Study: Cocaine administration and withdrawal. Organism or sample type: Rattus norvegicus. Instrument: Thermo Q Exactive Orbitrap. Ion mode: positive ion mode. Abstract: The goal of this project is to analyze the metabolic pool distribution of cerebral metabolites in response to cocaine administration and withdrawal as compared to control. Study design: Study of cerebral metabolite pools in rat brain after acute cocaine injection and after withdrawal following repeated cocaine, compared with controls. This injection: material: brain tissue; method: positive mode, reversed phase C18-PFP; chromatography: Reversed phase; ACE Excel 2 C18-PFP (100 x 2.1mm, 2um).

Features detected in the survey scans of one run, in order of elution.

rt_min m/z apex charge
5.95 619.2 1.1e5 -
5.96 438.7 1.2e5 -
5.96 826.8 1.2e5 -
5.97 623.3 2.0e5 1
5.98 96.8 4.2e5 -
6.02 173.0 9.0e5 -
6.02 206.7 5.8e5 -
6.02 326.7 4.4e5 -
6.02 198.8 3.9e5 1
6.02 177.0 3.5e5 -
6.02 208.7 3.4e5 1
6.02 204.1 2.4e5 -
6.02 207.9 1.9e5 -
6.02 200.9 1.6e5 -
6.02 176.1 1.4e5 -
6.02 328.1 1.3e5 -
6.02 204.7 9.4e5 -
6.02 174.9 5.9e5 -
6.02 330.7 4.9e5 1
6.02 328.7 4.4e5 1
6.02 206.1 2.3e5 -
6.02 332.7 2.0e5 1
6.02 288.6 2.0e5 -
6.02 161.0 1.8e5 -
6.02 256.8 1.8e5 1
6.02 268.7 1.7e5 1
6.02 274.6 1.2e5 -
6.08 872.5 2.8e5 1
6.08 411.1 1.6e5 -
6.09 666.2 6.9e5 1
6.09 369.3 2.6e5 1
6.09 898.5 3.9e5 1
6.14 665.5 1.5e5 -
6.17 608.3 1.5e5 -
6.18 668.2 1.4e5 1
6.22 186.9 4.6e5 -
6.23 282.6 2.6e5 1
6.25 87.2 3.1e5 -
6.25 153.1 1.8e5 -
6.25 181.0 5.5e5 -
6.25 175.0 1.6e5 -
6.26 139.1 2.8e5 -
6.27 212.7 1.7e5 -
6.27 172.2 1.1e5 -
6.27 90.2 2.1e5 -
6.27 180.3 1.9e5 -
6.27 125.1 1.9e5 -
6.27 198.0 1.2e5 -
6.27 132.2 1.2e5 -
6.28 182.0 3.7e5 -
6.28 195.2 3.1e5 -
6.31 96.9 1.2e6 -
6.31 194.0 1.5e5 -
6.31 195.8 2.0e6 1
6.31 95.7 1.4e5 -
6.36 164.2 1.4e5 -
6.39 95.8 1.8e5 -
6.44 165.0 2.4e5 -
6.46 96.1 1.9e5 -
6.55 209.8 2.0e5 -
